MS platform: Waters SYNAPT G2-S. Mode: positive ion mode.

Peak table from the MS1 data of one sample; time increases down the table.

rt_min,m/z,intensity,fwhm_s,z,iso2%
1.89,288.087,2.5e3,20,-,-
1.89,125.071,2.4e3,20,-,-
1.89,243.169,2.4e3,29,-,-
1.97,181.072,5.5e5,12,1,-
1.97,207.110,1.1e5,20,-,-
1.97,197.066,5.9e4,12,-,-
1.97,121.028,3.8e4,20,-,-
1.97,201.123,3.4e4,17,-,-
1.97,132.044,3.1e4,13,-,-
1.97,126.091,2.7e4,29,-,-
1.97,174.091,2.6e4,20,-,-
1.97,129.054,2.4e4,20,-,-
1.97,314.159,1.8e4,25,-,-
1.97,136.061,1.3e4,24,-,-
1.97,164.070,1.1e4,24,-,-
1.97,195.112,9.6e3,20,-,-
1.97,255.133,9.1e3,17,-,-
1.97,229.117,8.0e3,17,-,-
1.97,238.106,5.9e3,25,-,-
1.97,269.110,5.6e3,32,-,-
1.97,172.096,5.4e3,20,-,-
1.97,237.123,4.9e3,20,-,-
1.97,154.086,4.7e3,36,-,-
1.97,155.070,4.0e3,29,-,-
1.97,267.133,3.9e3,17,-,-
1.97,152.107,3.6e3,17,-,-
1.97,176.107,3.4e3,29,-,-
1.97,156.076,3.1e3,29,-,-
1.97,122.025,3.0e3,40,-,-
1.97,206.117,3.0e3,29,-,-
1.97,218.080,2.9e3,37,-,-
1.97,286.071,2.9e3,25,-,-
1.97,222.112,2.9e3,24,-,-
1.97,236.127,2.7e3,25,-,-
1.97,453.097,2.5e3,25,-,-
1.97,413.104,2.3e3,29,-,-
2.03,188.070,8.0e5,17,-,-
2.03,146.060,3.6e5,17,-,-
2.03,144.080,1.1e5,20,-,-
2.03,118.065,9.9e4,17,-,-
